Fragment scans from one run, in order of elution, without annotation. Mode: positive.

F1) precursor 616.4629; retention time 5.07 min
167.9355 ... 480 | 175.1307 ... 470 | 204.9738 ... 335 | 210.9236 ... 390 | 227.9281 ... 330
228.9089 ... 575 | 243.9454 ... 694 | 245.9360 ... 999 | 246.9194 ... 709 | 247.9313 ... 480
248.9144 ... 345 | 267.9400 ... 450 | 268.9936 ... 370 | 321.1484 ... 450 | 331.9562 ... 410
393.9718 ... 579 | 475.9992 ... 535 | 540.0080 ... 559 | 558.0127 ... 390 | 599.4332 ... 749
613.3953 ... 335 | 616.4570 ... 974

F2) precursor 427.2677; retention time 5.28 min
81.0325 ... 23 | 85.0987 ... 25 | 119.0845 ... 30 | 121.1032 ... 47 | 142.0262 ... 51
149.0938 ... 23 | 163.1488 ... 23 | 175.1136 ... 22 | 193.1937 ... 28 | 216.0627 ... 42
223.1366 ... 26 | 229.2179 ... 59 | 254.2517 ... 71 | 269.1588 ... 26 | 285.2426 ... 999
286.2455 ... 148 | 325.3208 ... 28 | 337.1236 ... 23 | 366.2096 ... 35 | 407.3072 ... 23
408.2470 ... 104 | 425.2153 ... 26

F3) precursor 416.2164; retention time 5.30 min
91.0538 ... 23 | 107.0879 ... 36 | 113.0611 ... 16 | 117.0710 ... 17 | 119.0855 ... 999
120.0882 ... 103 | 129.0533 ... 21 | 133.0681 ... 14 | 135.0812 ... 182 | 147.0680 ... 13
159.1743 ... 14 | 207.1174 ... 10 | 222.9751 ... 11 | 281.1417 ... 12 | 281.1759 ... 18
329.1766 ... 13 | 362.2537 ... 11 | 380.3003 ... 14 | 397.2862 ... 10 | 398.3188 ... 10
416.2180 ... 18

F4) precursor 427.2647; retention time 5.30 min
85.1015 ... 50 | 133.0529 ... 38 | 153.0129 ... 29 | 155.0094 ... 59 | 170.0237 ... 31
172.1293 ... 32 | 182.1080 ... 37 | 228.1264 ... 35 | 251.0158 ... 36 | 254.2456 ... 65
255.2476 ... 45 | 285.2417 ... 999 | 286.2454 ... 168 | 287.2422 ... 29 | 334.2263 ... 30
365.1940 ... 55 | 365.2250 ... 29 | 407.2382 ... 34 | 408.2516 ... 323 | 409.2566 ... 43
425.2510 ... 38 | 427.2647 ... 90

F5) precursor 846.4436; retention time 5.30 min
119.0848 ... 507 | 120.0898 ... 70 | 133.0644 ... 42 | 135.0822 ... 209 | 136.0865 ... 36
190.1437 ... 38 | 196.1476 ... 39 | 216.0732 ... 37 | 225.1241 ... 40 | 281.1401 ... 208
303.1439 ... 36 | 341.2043 ... 35 | 415.2113 ... 999 | 416.2168 ... 147 | 432.2386 ... 363
433.2373 ... 95 | 437.1889 ... 99 | 459.2651 ... 35 | 485.2647 ... 39 | 487.7758 ... 38
488.9682 ... 38 | 611.3526 ... 35

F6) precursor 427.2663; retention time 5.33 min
83.0886 ... 39 | 97.1003 ... 33 | 121.1025 ... 49 | 123.1184 ... 54 | 155.0110 ... 82
216.0642 ... 60 | 220.1976 ... 32 | 231.1368 ... 38 | 249.1682 ... 34 | 254.2463 ... 92
271.1622 ... 30 | 285.2423 ... 999 | 286.2431 ... 215 | 287.2512 ... 34 | 319.1884 ... 30
319.3281 ... 39 | 357.1484 ... 31 | 365.2221 ... 76 | 407.3562 ... 30 | 408.2463 ... 170
409.2595 ... 58 | 425.2426 ... 74

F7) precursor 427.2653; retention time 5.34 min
83.0858 ... 26 | 109.1023 ... 30 | 117.0668 ... 27 | 142.0244 ... 45 | 155.0099 ... 31
173.0182 ... 23 | 177.1049 ... 19 | 211.2058 ... 54 | 254.2479 ... 47 | 255.2504 ... 33
282.2322 ... 23 | 285.2426 ... 999 | 286.2439 ... 228 | 287.2583 ... 23 | 291.2314 ... 24
365.2156 ... 49 | 366.2134 ... 25 | 408.2485 ... 139 | 409.2690 ... 55 | 425.2527 ... 23
425.4549 ... 25 | 427.2650 ... 59

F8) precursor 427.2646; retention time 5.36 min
117.0869 ... 23 | 124.0135 ... 23 | 143.0872 ... 23 | 149.1300 ... 27 | 198.0553 ... 29
212.2103 ... 30 | 216.0678 ... 23 | 237.1713 ... 29 | 247.1634 ... 54 | 253.1465 ... 25
254.2488 ... 148 | 280.1071 ... 23 | 285.2424 ... 999 | 285.3467 ... 26 | 286.2475 ... 239
287.2528 ... 37 | 365.2150 ... 77 | 366.2054 ... 23 | 408.2479 ... 55 | 409.2616 ... 66
425.2614 ... 27 | 427.2611 ... 57

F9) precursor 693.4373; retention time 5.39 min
80.0525 ... 123 | 86.0975 ... 117 | 89.0584 ... 162 | 133.0879 ... 165 | 156.0956 ... 185
173.1077 ... 117 | 229.2114 ... 123 | 255.1736 ... 208 | 357.1212 ... 146 | 357.1509 ... 198
359.2005 ... 175 | 468.2509 ... 117 | 470.2468 ... 130 | 482.2811 ... 117 | 487.3044 ... 172
495.2477 ... 117 | 517.2374 ... 175 | 555.2917 ... 182 | 621.4116 ... 321 | 690.5060 ... 143
691.3015 ... 201 | 693.4388 ... 999

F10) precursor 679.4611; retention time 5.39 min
95.8974 ... 16 | 133.0804 ... 17 | 169.1296 ... 16 | 193.1622 ... 19 | 259.1656 ... 17
312.2244 ... 17 | 330.2074 ... 21 | 330.7371 ... 17 | 335.1644 ... 101 | 336.1603 ... 34
339.2089 ... 18 | 357.1510 ... 30 | 358.1488 ... 18 | 371.1513 ... 19 | 421.3395 ... 21
530.3303 ... 18 | 638.3610 ... 17 | 659.3657 ... 18 | 659.4814 ... 16 | 676.5247 ... 24
677.3152 ... 21 | 679.4608 ... 999

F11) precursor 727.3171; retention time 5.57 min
133.0858 ... 400 | 141.0719 ... 172 | 143.0874 ... 169 | 183.1213 ... 255 | 226.1647 ... 234
283.2077 ... 303 | 285.1912 ... 179 | 485.2531 ... 214 | 486.2439 ... 165 | 545.2407 ... 148
605.3026 ... 376 | 607.2739 ... 141 | 631.8950 ... 190 | 665.3099 ... 272 | 666.3079 ... 169
667.3138 ... 241 | 668.2903 ... 169 | 671.9611 ... 152 | 724.4214 ... 165 | 725.2515 ... 158
725.3340 ... 958 | 727.3214 ... 999

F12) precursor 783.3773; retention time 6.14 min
131.0828 ... 55 | 133.0868 ... 123 | 134.0885 ... 62 | 177.1169 ... 78 | 247.2039 ... 61
282.2269 ... 55 | 423.2489 ... 80 | 483.2664 ... 79 | 541.3107 ... 93 | 543.2930 ... 84
601.3391 ... 61 | 661.3429 ... 54 | 663.3293 ... 96 | 721.3777 ... 119 | 722.3856 ... 85
723.3646 ... 172 | 724.3536 ... 118 | 779.3883 ... 159 | 780.3934 ... 97 | 781.3965 ... 603
781.4947 ... 155 | 783.3768 ... 999

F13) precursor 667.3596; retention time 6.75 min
89.0595 ... 109 | 121.1030 ... 82 | 133.0853 ... 96 | 137.1311 ... 68 | 163.1493 ... 68
177.1539 ... 73 | 227.2023 ... 58 | 279.7048 ... 58 | 367.2671 ... 75 | 427.2802 ... 120
487.3060 ... 267 | 488.3033 ... 106 | 545.3429 ... 113 | 547.3254 ... 549 | 548.3277 ... 187
605.3643 ... 200 | 606.3665 ... 81 | 607.3476 ... 857 | 608.3510 ... 324 | 664.3785 ... 99
664.4658 ... 82 | 665.3892 ... 999

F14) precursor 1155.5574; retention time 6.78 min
173.1326 ... 58 | 191.8631 ... 60 | 263.1799 ... 79 | 675.3845 ... 51 | 735.4091 ... 71
793.4427 ... 64 | 855.4600 ... 107 | 915.4570 ... 68 | 975.4746 ... 58 | 975.5248 ... 72
1033.5570 ... 66 | 1035.5104 ... 138 | 1093.5503 ... 63 | 1095.5443 ... 182 | 1096.5460 ... 108
1097.5791 ... 71 | 1151.5752 ... 60 | 1151.6193 ... 77 | 1152.5726 ... 73 | 1152.6318 ... 71
1153.5774 ... 532 | 1155.5642 ... 999

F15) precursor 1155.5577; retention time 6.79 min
183.1160 ... 45 | 534.3160 ... 43 | 675.3894 ... 51 | 735.4061 ... 57 | 795.4363 ... 48
796.4423 ... 55 | 853.4825 ... 62 | 855.4688 ... 73 | 915.4673 ... 72 | 975.5057 ... 69
976.5150 ... 50 | 1035.4800 ... 59 | 1035.5308 ... 147 | 1036.5131 ... 56 | 1093.5438 ... 55
1094.5406 ... 49 | 1095.5396 ... 207 | 1096.5581 ... 114 | 1151.5845 ... 65 | 1152.5851 ... 59
1153.5797 ... 445 | 1155.5588 ... 999

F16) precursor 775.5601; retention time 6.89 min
87.0484 ... 27 | 89.0596 ... 26 | 131.0702 ... 26 | 133.0874 ... 175 | 134.0898 ... 28
161.1322 ... 27 | 177.1108 ... 48 | 217.1969 ... 34 | 253.2157 ... 25 | 255.2314 ... 999
256.2347 ... 208 | 265.1638 ... 37 | 291.2300 ... 34 | 299.2603 ... 34 | 305.7393 ... 25
363.1768 ... 24 | 403.2226 ... 26 | 757.5309 ... 29 | 758.5321 ... 24 | 772.5093 ... 28
772.5681 ... 26 | 775.5604 ... 131

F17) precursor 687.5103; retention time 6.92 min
87.0481 ... 17 | 89.0606 ... 56 | 90.0713 ... 16 | 95.0906 ... 17 | 102.0650 ... 16
103.0384 ... 16 | 133.0851 ... 83 | 165.0881 ... 16 | 177.1107 ... 36 | 189.1644 ... 15
216.1846 ... 22 | 221.1398 ... 21 | 255.2324 ... 999 | 256.2357 ... 190 | 373.2998 ... 20
387.3125 ... 17 | 669.4792 ... 116 | 670.4798 ... 16 | 671.4821 ... 22 | 685.4480 ... 22
685.7747 ... 15 | 687.5118 ... 153

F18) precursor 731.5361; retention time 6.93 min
87.0447 ... 32 | 89.0602 ... 73 | 121.1015 ... 33 | 131.0834 ... 30 | 133.0851 ... 152
147.1173 ... 28 | 159.1174 ... 38 | 175.1477 ... 32 | 255.2321 ... 999 | 256.2363 ... 185
257.2385 ... 25 | 311.2693 ... 27 | 431.3214 ... 29 | 491.3319 ... 40 | 611.3800 ... 30
612.3840 ... 25 | 671.4020 ... 90 | 672.3961 ... 32 | 713.5115 ... 53 | 728.4330 ... 27
729.4438 ... 44 | 731.5419 ... 164

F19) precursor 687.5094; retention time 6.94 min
87.0437 ... 39 | 89.0602 ... 110 | 109.1023 ... 13 | 133.0871 ... 94 | 166.0906 ... 19
177.1114 ... 36 | 185.1366 ... 18 | 255.2314 ... 999 | 256.2351 ... 147 | 257.2344 ... 16
291.2331 ... 18 | 402.8672 ... 14 | 445.3327 ... 17 | 565.3516 ... 14 | 613.4321 ... 13
669.4795 ... 118 | 670.4941 ... 52 | 684.3985 ... 18 | 684.4818 ... 21 | 685.4114 ... 19
685.4830 ... 17 | 687.5088 ... 261

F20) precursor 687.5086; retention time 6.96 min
79.0555 ... 19 | 89.0602 ... 43 | 133.0847 ... 107 | 175.1518 ... 17 | 177.1118 ... 64
217.1925 ... 20 | 219.1296 ... 16 | 221.1358 ... 16 | 253.2126 ... 18 | 255.1574 ... 18
255.2318 ... 999 | 256.2358 ... 167 | 257.2306 ... 17 | 359.2257 ... 16 | 463.2487 ... 19
609.3896 ... 21 | 669.4185 ... 16 | 669.4752 ... 88 | 670.4896 ... 29 | 683.4022 ... 23
684.3985 ... 20 | 687.5053 ... 193

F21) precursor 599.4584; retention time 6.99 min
89.0593 ... 23 | 133.0866 ... 47 | 165.0888 ... 22 | 175.0997 ... 17 | 221.1370 ... 14
247.2110 ... 12 | 255.2316 ... 999 | 256.2346 ... 158 | 257.2338 ... 17 | 345.3136 ... 12
387.3135 ... 13 | 388.3147 ... 14 | 417.2637 ... 11 | 417.3021 ... 16 | 581.4244 ... 218
582.4250 ... 74 | 583.4332 ... 18 | 584.4261 ... 12 | 596.3600 ... 13 | 597.3043 ... 14
597.3898 ... 17 | 599.4537 ... 152

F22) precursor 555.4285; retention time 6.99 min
89.0604 ... 34 | 103.0725 ... 18 | 135.1207 ... 27 | 137.1345 ... 15 | 147.1208 ... 18
163.1463 ... 14 | 255.1797 ... 17 | 255.2326 ... 999 | 256.2344 ... 190 | 257.2381 ... 14
279.2112 ... 14 | 433.3017 ... 22 | 439.3064 ... 15 | 493.3123 ... 32 | 521.3007 ... 16
537.3476 ... 15 | 537.4039 ... 178 | 538.4035 ... 33 | 552.2529 ... 22 | 553.2714 ... 14
553.3347 ... 147 | 555.4319 ... 72

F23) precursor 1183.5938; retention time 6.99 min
119.0857 ... 68 | 189.1656 ... 66 | 763.4415 ... 60 | 883.4856 ... 60 | 941.5309 ... 90
943.5175 ... 84 | 1001.5269 ... 61 | 1003.5114 ... 106 | 1061.5748 ... 121 | 1063.5610 ... 162
1064.5428 ... 69 | 1121.5747 ... 112 | 1122.5851 ... 82 | 1123.5803 ... 196 | 1124.5870 ... 75
1125.5900 ... 78 | 1179.6042 ... 102 | 1180.5710 ... 62 | 1180.6151 ... 62 | 1181.6115 ... 516
1181.7218 ... 60 | 1183.5903 ... 999

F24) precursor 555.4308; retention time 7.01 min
133.0863 ... 33 | 135.0833 ... 21 | 177.1102 ... 35 | 217.1934 ... 33 | 221.1354 ... 20
255.2319 ... 999 | 256.2354 ... 137 | 257.2344 ... 39 | 258.2404 ... 21 | 259.2403 ... 24
299.2591 ... 21 | 377.3021 ... 22 | 433.2925 ... 28 | 493.3193 ... 27 | 494.3214 ... 26
497.3448 ... 21 | 537.4048 ... 137 | 538.3987 ... 44 | 539.3925 ... 22 | 552.2750 ... 26
553.3359 ... 187 | 555.4281 ... 112

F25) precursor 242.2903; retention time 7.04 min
85.1008 ... 999 | 86.1004 ... 827 | 97.1000 ... 585 | 113.1330 ... 551 | 152.9739 ... 827
207.1744 ... 964 | 225.2224 ... 930

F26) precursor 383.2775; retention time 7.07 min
99.0415 ... 321 | 121.0642 ... 641 | 143.0884 ... 296 | 145.1057 ... 382 | 171.0081 ... 271
177.1145 ... 259 | 194.1218 ... 296 | 229.1573 ... 296 | 281.2231 ... 321 | 341.2084 ... 469
366.2930 ... 247 | 367.2699 ... 308 | 369.1757 ... 234 | 380.9003 ... 234 | 381.1407 ... 234
381.2628 ... 999 | 381.3200 ... 308

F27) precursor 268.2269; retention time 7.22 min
81.0712 ... 61 | 109.1028 ... 58 | 123.1083 ... 88 | 131.0740 ... 88 | 133.0879 ... 77
134.9496 ... 135 | 137.0100 ... 50 | 185.1992 ... 99 | 221.1038 ... 74 | 268.2263 ... 999

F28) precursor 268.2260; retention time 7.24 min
109.1024 ... 85 | 171.1251 ... 70 | 177.1239 ... 62 | 249.2574 ... 55 | 268.2275 ... 999

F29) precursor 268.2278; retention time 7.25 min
85.0991 ... 51 | 100.0407 ... 48 | 111.1219 ... 97 | 127.1489 ... 38 | 207.2151 ... 31
212.1510 ... 40 | 249.2531 ... 44 | 268.2273 ... 999

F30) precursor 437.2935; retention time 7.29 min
83.0835 ... 20 | 97.1025 ... 26 | 98.9845 ... 285 | 99.0742 ... 24 | 116.9952 ... 51
117.0905 ... 21 | 119.0838 ... 36 | 137.1363 ... 22 | 146.1028 ... 22 | 167.1759 ... 24
203.1398 ... 35 | 268.1699 ... 28 | 293.1831 ... 28 | 309.2715 ... 27 | 317.2357 ... 45
341.2975 ... 23 | 375.2335 ... 27 | 377.2637 ... 198 | 378.2663 ... 30 | 422.3724 ... 26
435.2825 ... 52 | 437.2879 ... 999

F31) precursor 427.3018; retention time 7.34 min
97.1018 ... 94 | 109.0996 ... 94 | 123.1123 ... 131 | 181.1584 ... 87 | 187.1077 ... 77
187.1416 ... 98 | 189.1252 ... 77 | 201.0930 ... 101 | 215.1479 ... 114 | 243.1554 ... 141
247.2404 ... 104 | 249.1699 ... 74 | 261.1881 ... 104 | 269.2079 ... 101 | 281.2242 ... 101
305.2489 ... 81 | 307.2606 ... 104 | 367.2810 ... 94 | 406.8376 ... 74 | 425.2841 ... 182
425.3897 ... 74 | 427.3042 ... 999

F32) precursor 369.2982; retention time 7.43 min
137.1327 ... 56 | 173.1281 ... 53 | 181.1557 ... 69 | 195.1139 ... 53 | 235.1636 ... 53
267.1151 ... 43 | 276.1797 ... 64 | 369.2940 ... 999

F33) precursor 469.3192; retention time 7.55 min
99.0829 ... 86 | 101.0586 ... 63 | 108.0753 ... 66 | 111.1172 ... 124 | 135.1186 ... 86
137.1346 ... 83 | 139.1494 ... 97 | 141.1199 ... 83 | 164.0791 ... 80 | 188.0696 ... 66
189.1653 ... 75 | 205.0941 ... 66 | 229.1965 ... 97 | 231.1477 ... 69 | 249.1936 ... 80
279.2254 ... 69 | 287.2802 ... 119 | 303.7935 ... 69 | 352.2914 ... 75 | 461.2677 ... 66
467.3229 ... 119 | 469.3151 ... 999

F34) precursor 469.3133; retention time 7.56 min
85.1004 ... 40 | 93.0686 ... 56 | 103.0380 ... 42 | 130.0695 ... 42 | 133.0824 ... 43
136.0359 ... 71 | 140.1559 ... 45 | 145.1003 ... 50 | 149.1321 ... 67 | 175.1355 ... 54
182.9973 ... 40 | 214.0610 ... 42 | 237.1518 ... 48 | 282.2646 ... 40 | 334.2097 ... 43
345.1757 ... 43 | 430.3377 ... 51 | 466.3564 ... 50 | 467.2951 ... 51 | 467.3438 ... 42
467.3823 ... 51 | 469.3145 ... 999

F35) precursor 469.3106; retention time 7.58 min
87.0457 ... 90 | 91.0537 ... 78 | 107.0867 ... 66 | 133.0913 ... 93 | 138.0333 ... 66
180.1778 ... 76 | 189.1312 ... 83 | 191.1822 ... 71 | 221.2225 ... 76 | 233.2257 ... 93
243.1558 ... 97 | 259.2423 ... 83 | 279.1467 ... 71 | 286.2661 ... 112 | 323.2198 ... 85
349.3247 ... 64 | 351.2206 ... 90 | 360.3576 ... 69 | 449.3436 ... 78 | 467.3020 ... 97
467.5520 ... 74 | 469.3135 ... 999

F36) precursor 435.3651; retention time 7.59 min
75.0447 ... 67 | 81.0711 ... 81 | 85.0659 ... 71 | 98.9852 ... 999 | 116.9926 ... 117
127.1042 ... 53 | 161.1344 ... 53 | 177.1040 ... 59 | 180.0005 ... 59 | 235.2476 ... 123
257.2298 ... 97 | 296.2588 ... 55 | 317.2440 ... 101 | 356.2856 ... 67 | 377.2332 ... 65
377.2678 ... 235 | 378.2694 ... 75 | 390.3489 ... 63 | 395.2367 ... 65 | 396.2097 ... 61
402.3634 ... 67 | 433.3371 ... 77

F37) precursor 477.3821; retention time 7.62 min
81.0695 ... 52 | 98.9856 ... 135 | 145.0998 ... 41 | 155.0766 ... 43 | 161.1317 ... 49
165.1295 ... 46 | 208.2372 ... 60 | 225.1734 ... 68 | 234.1869 ... 51 | 269.2013 ... 46
283.2182 ... 48 | 283.2643 ... 999 | 284.2654 ... 297 | 285.2688 ... 54 | 321.2669 ... 43
367.2317 ... 55 | 417.3037 ... 41 | 436.3706 ... 51 | 441.3711 ... 44 | 460.2453 ... 49
475.3402 ... 133 | 477.3793 ... 54

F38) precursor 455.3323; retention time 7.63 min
102.0683 ... 27 | 120.0751 ... 31 | 153.1654 ... 24 | 204.0553 ... 19 | 223.2022 ... 24
226.1495 ... 17 | 267.1684 ... 21 | 285.2440 ... 30 | 303.1377 ... 28 | 313.2816 ... 23
338.3078 ... 22 | 367.3319 ... 17 | 382.2820 ... 24 | 421.3043 ... 24 | 435.3479 ... 19
436.3912 ... 20 | 437.1975 ... 22 | 453.1816 ... 19 | 453.2915 ... 44 | 453.3366 ... 46
453.4191 ... 40 | 455.3344 ... 999

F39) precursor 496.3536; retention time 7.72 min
81.0672 ... 324 | 89.0606 ... 416 | 97.1051 ... 407 | 98.9826 ... 296 | 133.0858 ... 453
141.1313 ... 324 | 155.0121 ... 518 | 166.0945 ... 592 | 177.1084 ... 296 | 220.0944 ... 370
243.0524 ... 333 | 283.1840 ... 398 | 283.2654 ... 999 | 284.2591 ... 537 | 300.2514 ... 481
301.2489 ... 296 | 373.1719 ... 388 | 435.3023 ... 361 | 477.3754 ... 333 | 481.4214 ... 305
485.3401 ... 518 | 494.3866 ... 333

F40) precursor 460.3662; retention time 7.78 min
81.0688 ... 108 | 95.0845 ... 89 | 97.1029 ... 106 | 111.1143 ... 106 | 123.1154 ... 120
125.1344 ... 148 | 126.1404 ... 101 | 151.1505 ... 82 | 153.1624 ... 155 | 165.0910 ... 73
167.1875 ... 84 | 185.0886 ... 77 | 240.2054 ... 113 | 263.2765 ... 87 | 309.2307 ... 129
309.2784 ... 999 | 310.2827 ... 127 | 311.2870 ... 113 | 323.3019 ... 120 | 324.3000 ... 108
423.3696 ... 87 | 445.3745 ... 91

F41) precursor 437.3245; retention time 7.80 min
81.0715 ... 27 | 98.9843 ... 492 | 116.9943 ... 88 | 121.0984 ... 22 | 137.0876 ... 37
140.1517 ... 23 | 167.0679 ... 21 | 199.1806 ... 29 | 215.1883 ... 25 | 261.2527 ... 23
267.1766 ... 55 | 271.2419 ... 26 | 280.2363 ... 28 | 280.2963 ... 30 | 317.7128 ... 27
319.2729 ... 25 | 351.2726 ... 23 | 376.2891 ... 24 | 377.2676 ... 31 | 399.3369 ... 23
435.3716 ... 28 | 437.3243 ... 999

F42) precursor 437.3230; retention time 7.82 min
89.0595 ... 33 | 91.0515 ... 32 | 98.9836 ... 674 | 107.0848 ... 44 | 113.1288 ... 39
118.9952 ... 29 | 123.1151 ... 37 | 147.1142 ... 40 | 176.1558 ... 42 | 189.1650 ... 31
192.1451 ... 45 | 267.1659 ... 53 | 268.1805 ... 39 | 308.3160 ... 32 | 371.2299 ... 31
377.2697 ... 94 | 378.2754 ... 56 | 416.3738 ... 36 | 418.2924 ... 36 | 420.3396 ... 46
435.0862 ... 44 | 437.3195 ... 999

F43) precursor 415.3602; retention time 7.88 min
96.9949 ... 72 | 111.0435 ... 31 | 133.1024 ... 38 | 151.0749 ... 999 | 177.0879 ... 42
191.1038 ... 166 | 207.1411 ... 47 | 217.1537 ... 34 | 235.2437 ... 36 | 239.2388 ... 44
267.1812 ... 55 | 271.2115 ... 85 | 284.2419 ... 69 | 309.2734 ... 77 | 310.2828 ... 44
337.3001 ... 33 | 357.2749 ... 33 | 380.3204 ... 33 | 396.9565 ... 34 | 399.3165 ... 38
413.3128 ... 39 | 413.3347 ... 53

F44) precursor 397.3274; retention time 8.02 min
97.1001 ... 48 | 253.1937 ... 65 | 299.2319 ... 36 | 301.7912 ... 44 | 306.2374 ... 53
323.2316 ... 38 | 353.2207 ... 40 | 381.3423 ... 61 | 395.3306 ... 164 | 395.3664 ... 114
397.3292 ... 999

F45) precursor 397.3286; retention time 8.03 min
83.0811 ... 49 | 124.1228 ... 49 | 125.0574 ... 51 | 135.1147 ... 37 | 137.0959 ... 90
137.1351 ... 36 | 152.1635 ... 61 | 165.1669 ... 53 | 183.1221 ... 36 | 199.1524 ... 36
206.1538 ... 58 | 225.0841 ... 39 | 229.1897 ... 53 | 231.1729 ... 63 | 235.1548 ... 39
239.2169 ... 54 | 253.1960 ... 61 | 299.1704 ... 97 | 377.3162 ... 63 | 395.2429 ... 48
395.3174 ... 173 | 397.3289 ... 999

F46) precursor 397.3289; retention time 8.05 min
83.0837 ... 142 | 101.0958 ... 78 | 105.0702 ... 54 | 125.1301 ... 59 | 185.1348 ... 61
211.1487 ... 157 | 221.1219 ... 64 | 255.2172 ... 47 | 257.2222 ... 71 | 352.2746 ... 49
355.8066 ... 47 | 359.3210 ... 135 | 382.3150 ... 47 | 395.3329 ... 103 | 395.3679 ... 47
397.3299 ... 999

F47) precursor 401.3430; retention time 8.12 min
83.0861 ... 109 | 95.0836 ... 146 | 101.0955 ... 82 | 107.0468 ... 82 | 109.1022 ... 79
121.1001 ... 183 | 122.1039 ... 77 | 122.9750 ... 121 | 135.1182 ... 119 | 137.0934 ... 141
145.1021 ... 79 | 147.1035 ... 87 | 175.1136 ... 77 | 225.1626 ... 99 | 315.0955 ... 94
343.3440 ... 92 | 367.2614 ... 82 | 383.3249 ... 205 | 384.3258 ... 178 | 399.2526 ... 99
399.3435 ... 84 | 401.3436 ... 999

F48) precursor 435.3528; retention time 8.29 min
81.0718 ... 84 | 98.9843 ... 999 | 109.0999 ... 67 | 116.9944 ... 39 | 119.0826 ... 37
164.1137 ... 54 | 173.1346 ... 48 | 181.1660 ... 52 | 198.9950 ... 40 | 221.1540 ... 43
221.2255 ... 46 | 265.9593 ... 49 | 267.1667 ... 42 | 271.1693 ... 43 | 275.1265 ... 57
311.2952 ... 956 | 312.2986 ... 223 | 417.3236 ... 61 | 417.3529 ... 97 | 419.3733 ... 54
433.2989 ... 67 | 435.3528 ... 54

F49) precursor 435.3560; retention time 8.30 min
98.9845 ... 999 | 116.9946 ... 107 | 145.1088 ... 33 | 149.1353 ... 31 | 181.9790 ... 39
193.1732 ... 31 | 199.1472 ... 42 | 207.1345 ... 33 | 217.2062 ... 36 | 246.9900 ... 39
267.1677 ... 35 | 311.2940 ... 599 | 312.2235 ... 61 | 312.2950 ... 182 | 335.2237 ... 38
381.3525 ... 40 | 397.0480 ... 39 | 407.1950 ... 48 | 417.3536 ... 39 | 417.8640 ... 33
432.3735 ... 34 | 433.3161 ... 39

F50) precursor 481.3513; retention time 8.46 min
117.0534 ... 69 | 133.1035 ... 61 | 175.1465 ... 58 | 177.0945 ... 64 | 188.1122 ... 72
189.1620 ... 64 | 214.0707 ... 88 | 236.1776 ... 88 | 247.2052 ... 56 | 257.2261 ... 58
280.1928 ... 96 | 335.2935 ... 61 | 350.3553 ... 80 | 390.1049 ... 72 | 418.2123 ... 82
433.3912 ... 58 | 466.3861 ... 56 | 478.3819 ... 151 | 479.3680 ... 223 | 479.4149 ... 80
479.5217 ... 74 | 481.3527 ... 999

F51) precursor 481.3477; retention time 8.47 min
81.0719 ... 101 | 89.0612 ... 96 | 95.0890 ... 88 | 123.0931 ... 69 | 147.1207 ... 80
161.1216 ... 61 | 165.1147 ... 101 | 215.0452 ... 77 | 235.1450 ... 91 | 259.1514 ... 64
277.2144 ... 56 | 278.1738 ... 56 | 302.1325 ... 61 | 363.3384 ... 61 | 366.3777 ... 56
424.0662 ... 83 | 446.4105 ... 59 | 461.4005 ... 45 | 462.3713 ... 59 | 478.4057 ... 133
479.3607 ... 75 | 481.3481 ... 999

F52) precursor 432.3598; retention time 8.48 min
98.9834 ... 999 | 109.1015 ... 59 | 116.9985 ... 148 | 135.0813 ... 62 | 137.0596 ... 63
152.0771 ... 44 | 164.0838 ... 188 | 165.0824 ... 59 | 173.0931 ... 53 | 179.0016 ... 56
189.0919 ... 51 | 190.0941 ... 64 | 191.1070 ... 850 | 217.1225 ... 45 | 249.0772 ... 49
267.1695 ... 73 | 310.1915 ... 55 | 339.0811 ... 52 | 397.3228 ... 45 | 415.3542 ... 63
430.3783 ... 53 | 432.3566 ... 388

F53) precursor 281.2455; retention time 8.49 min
83.0744 ... 350 | 83.0868 ... 315 | 84.0812 ... 631 | 97.1018 ... 999 | 109.0999 ... 579
119.0853 ... 614 | 123.1154 ... 386 | 135.1198 ... 298 | 149.1401 ... 491 | 166.1268 ... 438
175.1505 ... 456 | 189.1702 ... 683 | 196.8785 ... 561 | 199.1677 ... 456 | 212.2131 ... 736
266.2825 ... 403

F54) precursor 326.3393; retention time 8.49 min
98.9850 ... 53 | 109.0903 ... 69 | 133.0861 ... 51 | 145.1032 ... 84 | 159.1155 ... 49
187.1537 ... 53 | 201.1698 ... 38 | 213.1642 ... 62 | 219.2082 ... 44 | 243.8385 ... 58
245.2254 ... 53 | 266.2780 ... 40 | 266.7031 ... 42 | 279.2053 ... 42 | 281.0417 ... 60
282.3174 ... 58 | 284.2960 ... 704 | 285.2730 ... 38 | 285.2977 ... 120 | 324.3297 ... 178
324.3680 ... 69 | 326.3436 ... 999

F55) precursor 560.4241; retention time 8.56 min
86.0620 ... 102 | 101.0988 ... 53 | 115.0774 ... 70 | 115.1109 ... 194 | 117.0915 ... 564
119.0839 ... 76 | 130.0856 ... 57 | 160.1207 ... 44 | 163.1498 ... 63 | 173.1528 ... 216
174.1433 ... 53 | 175.1322 ... 190 | 176.1385 ... 50 | 177.1335 ... 41 | 221.1633 ... 44
233.1755 ... 180 | 273.1706 ... 44 | 291.2153 ... 67 | 389.3293 ... 50 | 557.3522 ... 45
557.4401 ... 999 | 558.4385 ... 593

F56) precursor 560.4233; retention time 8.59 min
87.0415 ... 90 | 115.0750 ... 113 | 115.1148 ... 224 | 117.0909 ... 623 | 119.0888 ... 68
130.0883 ... 62 | 133.0997 ... 72 | 137.1287 ... 90 | 144.1028 ... 109 | 173.1523 ... 146
175.1345 ... 234 | 177.1657 ... 97 | 183.1316 ... 66 | 199.1340 ... 84 | 233.1752 ... 236
279.2293 ... 67 | 283.2624 ... 109 | 311.2957 ... 74 | 545.4896 ... 72 | 557.4422 ... 999
557.5038 ... 66 | 558.4487 ... 446

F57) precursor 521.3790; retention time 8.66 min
83.0846 ... 58 | 93.0735 ... 74 | 97.0648 ... 74 | 101.0613 ... 60 | 127.0322 ... 88
187.1418 ... 58 | 207.2134 ... 56 | 212.0485 ... 76 | 229.1547 ... 79 | 252.2157 ... 60
311.2968 ... 79 | 315.2614 ... 65 | 316.2988 ... 67 | 326.2837 ... 58 | 345.3555 ... 93
369.7872 ... 70 | 407.2761 ... 74 | 461.3649 ... 90 | 462.3675 ... 125 | 505.2529 ... 63
519.3338 ... 58 | 521.3800 ... 999

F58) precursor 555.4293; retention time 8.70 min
79.0551 ... 110 | 87.0432 ... 84 | 95.0847 ... 98 | 109.0150 ... 63 | 115.0753 ... 127
117.0872 ... 113 | 131.0845 ... 115 | 135.1158 ... 72 | 139.1507 ... 70 | 165.1618 ... 61
171.1172 ... 86 | 175.1456 ... 94 | 208.1392 ... 74 | 313.2169 ... 70 | 407.3513 ... 61
425.2726 ... 63 | 451.3601 ... 104 | 483.3624 ... 84 | 518.4673 ... 100 | 525.8182 ... 66
552.5273 ... 80 | 555.4210 ... 999

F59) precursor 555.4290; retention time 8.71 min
82.0715 ... 49 | 87.0463 ... 82 | 131.0865 ... 51 | 135.1166 ... 39 | 141.1657 ... 42
162.1414 ... 45 | 189.1653 ... 49 | 217.1573 ... 43 | 219.2127 ... 52 | 243.2126 ... 42
271.2669 ... 40 | 278.2241 ... 43 | 297.2634 ... 48 | 424.3287 ... 44 | 473.3580 ... 49
495.3916 ... 56 | 525.6224 ... 50 | 535.4288 ... 42 | 536.5155 ... 40 | 552.4083 ... 63
552.5305 ... 58 | 555.4234 ... 999

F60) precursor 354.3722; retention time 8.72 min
83.0848 ... 59 | 100.0765 ... 65 | 131.1275 ... 49 | 145.1021 ... 65 | 269.2297 ... 51
284.2923 ... 110 | 285.0108 ... 57 | 285.8228 ... 87 | 297.2747 ... 53 | 300.2988 ... 83
337.3562 ... 35 | 354.3690 ... 999

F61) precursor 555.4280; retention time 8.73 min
87.0436 ... 93 | 89.0624 ... 42 | 117.0858 ... 65 | 123.1177 ... 47 | 131.0869 ... 44
137.1322 ... 115 | 139.1323 ... 37 | 159.1163 ... 46 | 161.1120 ... 41 | 163.1047 ... 37
175.1319 ... 46 | 182.1022 ... 53 | 233.1733 ... 45 | 295.2825 ... 70 | 339.3229 ... 39
414.3806 ... 39 | 427.3358 ... 45 | 429.3504 ... 41 | 498.4386 ... 45 | 541.4529 ... 41
553.4048 ... 82 | 555.4222 ... 999

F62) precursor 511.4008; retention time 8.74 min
89.0585 ... 54 | 95.0851 ... 54 | 99.0825 ... 54 | 133.0849 ... 64 | 133.1009 ... 62
155.1103 ... 56 | 193.1871 ... 54 | 195.1751 ... 69 | 265.2527 ... 85 | 283.2609 ... 75
284.2925 ... 60 | 287.2765 ... 65 | 299.2532 ... 58 | 317.3217 ... 54 | 335.2984 ... 67
340.3206 ... 64 | 377.3891 ... 85 | 393.3742 ... 54 | 509.2274 ... 65 | 509.3994 ... 60
509.4636 ... 90 | 511.3972 ... 999

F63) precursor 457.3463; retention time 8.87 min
85.0241 ... 90 | 103.0803 ... 101 | 111.1164 ... 104 | 125.0898 ... 87 | 137.1301 ... 117
149.1387 ... 101 | 163.0987 ... 64 | 188.0320 ... 114 | 257.2772 ... 117 | 275.2032 ... 74
395.3392 ... 64 | 401.2882 ... 77 | 410.0642 ... 80 | 413.3617 ... 117 | 419.2391 ... 97
423.3548 ... 74 | 438.2122 ... 77 | 441.3030 ... 107 | 441.3765 ... 64 | 455.3429 ... 70
455.3907 ... 70 | 457.3423 ... 999

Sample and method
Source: Homo sapiens
MS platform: maXis impact HD
Preparation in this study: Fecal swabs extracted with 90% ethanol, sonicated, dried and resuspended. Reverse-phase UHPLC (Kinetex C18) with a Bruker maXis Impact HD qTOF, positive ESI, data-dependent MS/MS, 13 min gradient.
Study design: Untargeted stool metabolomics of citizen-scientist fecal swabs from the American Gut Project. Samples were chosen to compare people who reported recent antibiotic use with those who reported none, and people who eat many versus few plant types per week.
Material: stool (fecal swab)
Method: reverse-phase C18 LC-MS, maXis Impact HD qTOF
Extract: 90% ethanol-water
Data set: American Gut Phase 1 - Metabolomics
Tags: human, stool, fecal, metabolome
